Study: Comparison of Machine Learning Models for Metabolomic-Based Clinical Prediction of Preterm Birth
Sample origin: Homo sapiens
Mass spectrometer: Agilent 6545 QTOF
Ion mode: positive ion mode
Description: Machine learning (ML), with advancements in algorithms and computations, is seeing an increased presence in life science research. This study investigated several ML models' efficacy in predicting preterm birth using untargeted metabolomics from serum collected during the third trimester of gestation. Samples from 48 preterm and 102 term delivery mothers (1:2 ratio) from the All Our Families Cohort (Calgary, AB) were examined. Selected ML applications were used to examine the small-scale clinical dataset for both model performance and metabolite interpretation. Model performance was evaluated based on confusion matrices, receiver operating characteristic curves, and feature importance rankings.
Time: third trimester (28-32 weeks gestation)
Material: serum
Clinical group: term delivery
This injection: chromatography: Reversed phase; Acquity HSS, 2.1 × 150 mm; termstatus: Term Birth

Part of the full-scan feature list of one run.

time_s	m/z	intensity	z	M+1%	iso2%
621	100.956	3.6e2	-	-	-
621	502.289	3.4e2	-	-	-
621	198.601	7.4e2	-	-	-
621	795.541	4.0e2	-	-	-
622	591.406	8.8e2	1	35	-
622	157.575	6.0e2	-	-	-
622	141.958	3.6e2	-	-	-
622	194.593	1.9e3	2	26	-
622	399.174	6.6e2	-	-	-
623	139.987	3.7e2	-	-	-
623	249.184	1.2e3	-	-	-
623	409.265	5.1e2	-	-	-
623	438.296	4.9e2	-	-	-
623	347.181	4.6e2	-	-	-
623	393.157	4.6e2	-	-	-
623	354.263	3.6e2	-	-	-
624	333.145	5.4e2	-	-	-
624	569.299	4.4e2	-	-	-
624	519.833	6.0e2	-	-	-
624	513.340	4.7e2	-	-	-
624	531.351	1.2e3	1	34	-
624	285.153	1.0e3	2	34	-
624	548.377	8.1e2	-	-	-
625	365.135	8.6e2	-	-	-
625	402.258	1.0e3	2	51	-
626	312.362	5.7e2	-	-	-
626	489.337	4.2e2	-	-	-
626	341.207	3.6e2	-	-	-
626	445.312	7.0e2	-	-	-
626	781.526	6.4e2	-	-	-
626	117.959	3.2e2	-	-	-
627	516.853	5.2e2	-	-	-
627	101.071	3.4e2	-	-	-
627	401.286	1.6e3	1	22	-
627	545.339	5.0e2	-	-	-
628	311.145	3.4e2	-	-	-
628	544.336	1.9e3	-	-	-
628	281.156	4.8e2	-	-	-
628	414.327	3.3e2	-	-	-
629	140.068	4.6e2	-	-	-
629	280.654	1.5e3	-	-	-
629	459.294	9.1e2	-	-	-
629	298.346	3.9e2	-	-	-
629	636.404	3.8e2	-	-	-
630	299.162	4.3e2	-	-	-
630	476.320	9.4e2	-	-	-
630	504.350	4.0e2	-	-	-
630	460.297	3.3e2	-	-	-
631	249.124	7.4e2	-	-	-
631	614.391	4.1e2	-	-	-
632	90.976	3.1e2	-	-	-
632	497.318	1.3e3	2	46	-
632	494.840	6.7e2	2	44	-
632	139.987	3.8e2	-	-	-
632	737.500	6.8e2	-	-	-
632	547.380	5.3e2	-	-	-
633	283.188	3.8e2	-	-	-
635	592.378	4.7e2	2	69	-
636	397.197	5.9e2	-	-	-
636	78.999	3.6e2	-	-	-
636	92.006	3.1e2	-	-	-
637	92.503	4.3e2	-	-	-
637	317.208	3.7e2	-	-	-
638	475.305	1.1e3	2	45	-
638	472.827	5.8e2	2	50	-
638	399.198	5.5e2	-	-	-
639	100.075	3.8e2	-	-	-
639	236.164	8.5e2	-	-	-
639	399.250	7.5e2	-	-	-
639	300.090	4.6e2	-	-	-
639	421.232	1.8e3	1	20	-
639	161.096	8.7e2	-	-	-
639	259.064	5.5e2	-	-	-
639	316.666	3.9e2	-	-	-
640	296.153	9.4e2	-	-	-
640	299.161	7.1e2	-	-	-
640	179.082	8.4e2	-	-	-
642	283.224	7.2e2	-	-	-
642	70.991	9.3e2	-	-	-
642	133.930	3.4e2	-	-	-
643	312.361	3.4e2	-	-	-
643	693.474	7.0e2	-	-	-
643	371.275	6.6e2	-	-	-
643	182.961	3.4e2	-	-	-
644	141.958	3.1e2	-	-	-
644	570.365	6.3e2	-	-	-
644	450.814	4.2e2	-	-	-
645	92.006	3.5e2	-	-	-
645	570.867	3.5e2	-	-	-
645	453.292	9.9e2	-	-	-
645	327.250	7.2e2	-	-	-
646	397.197	6.7e2	-	-	-
647	453.794	5.6e2	-	-	-
648	335.124	1.2e3	-	-	-
648	367.187	1.2e3	-	-	-
648	139.987	3.6e2	-	-	-
648	548.352	7.0e2	-	-	-
649	133.930	3.4e2	-	-	-
649	224.164	3.3e2	-	-	-
649	100.956	4.2e2	-	-	-
650	548.853	3.6e2	-	-	-
650	92.006	3.4e2	-	-	-
651	99.969	4.0e2	-	-	-
651	545.874	3.5e2	-	-	-
652	223.988	3.3e2	-	-	-
653	438.286	5.8e2	-	-	-
653	649.448	4.5e2	-	-	-
654	269.247	3.4e2	-	-	-
654	314.305	4.0e2	-	-	-
654	381.192	3.2e2	-	-	-
654	431.279	7.5e2	2	54	-
655	495.291	4.7e2	-	-	-
655	526.840	3.9e2	-	-	-
655	339.156	5.4e2	-	-	-
655	349.177	4.1e2	-	-	-
656	140.068	3.5e2	-	-	-
656	324.216	1.0e3	-	-	-
656	523.861	3.8e2	-	-	-
657	149.024	1.3e3	-	-	-
657	579.291	5.3e2	-	-	-
657	279.158	9.9e2	-	-	-
657	526.339	7.3e2	-	-	-
658	280.160	3.4e2	-	-	-
660	621.398	3.4e2	-	-	-
660	254.247	3.6e2	-	-	-
661	409.266	4.9e2	-	-	-
661	504.828	4.3e2	-	-	-
661	107.966	5.1e2	-	-	-
662	311.146	3.3e2	-	-	-
662	130.159	3.3e2	-	-	-
664	501.848	3.4e2	-	-	-
665	327.229	7.1e2	-	-	-
665	180.138	3.2e2	-	-	-
665	101.071	3.9e2	-	-	-
665	99.969	3.7e2	-	-	-
666	319.223	3.3e2	-	-	-
666	340.393	6.0e2	-	-	-
667	504.326	6.8e2	-	-	-
667	327.250	5.0e2	-	-	-
668	284.226	3.1e2	-	-	-
669	224.164	3.2e2	-	-	-
669	139.987	3.5e2	-	-	-
670	61.007	3.7e2	-	-	-
672	482.314	5.9e2	-	-	-
673	639.406	4.9e2	-	-	-
674	366.206	4.3e2	-	-	-
674	482.814	3.3e2	-	-	-
675	595.380	5.8e2	-	-	-
677	349.177	1.7e3	1	18	-
677	391.187	1.3e3	1	21	-
677	99.969	3.4e2	-	-	-
678	551.354	5.8e2	-	-	-
678	130.159	3.1e2	-	-	-
678	190.599	4.4e2	-	-	-
679	439.188	8.5e2	-	-	-
679	507.328	7.9e2	-	-	-
679	211.112	5.7e2	-	-	-
679	385.169	5.4e2	-	-	-
679	224.164	3.4e2	-	-	-
679	203.931	3.3e2	-	-	-
679	441.184	3.5e2	-	-	-
680	419.276	5.6e2	-	-	-
680	463.302	6.8e2	-	-	-
680	375.250	4.8e2	-	-	-
680	555.359	3.2e2	-	-	-
681	460.300	4.9e2	-	-	-
681	467.307	4.8e2	-	-	-
688	100.112	1.0e3	-	-	-
688	327.228	7.4e2	-	-	-
688	723.426	6.5e2	-	-	-
689	321.239	3.7e2	-	-	-
689	99.969	3.9e2	-	-	-
689	100.956	3.9e2	-	-	-
689	100.076	3.4e2	-	-	-
689	139.987	3.4e2	-	-	-
690	133.930	4.0e2	-	-	-
690	107.966	3.2e2	-	-	-
691	325.213	3.8e2	-	-	-
691	92.503	3.7e2	-	-	-
691	140.068	3.1e2	-	-	-
692	233.190	3.8e2	-	-	-
695	369.427	1.2e3	-	-	-
696	414.326	4.1e2	-	-	-
696	107.966	3.9e2	-	-	-
696	311.145	3.6e2	-	-	-
696	203.931	3.4e2	-	-	-
697	512.502	1.8e3	1	30	-
698	605.421	3.8e2	-	-	-
699	425.213	3.2e2	-	-	-
700	561.396	3.7e2	-	-	-
700	201.976	4.1e2	-	-	-
700	101.071	4.0e2	-	-	-
702	517.369	3.9e2	-	-	-
704	473.343	4.4e2	-	-	-
704	203.931	3.5e2	-	-	-
704	311.145	3.5e2	-	-	-
705	429.317	4.2e2	-	-	-
706	297.240	2.0e3	1	18	-
706	341.265	8.4e2	-	-	-
706	100.956	3.5e2	-	-	-
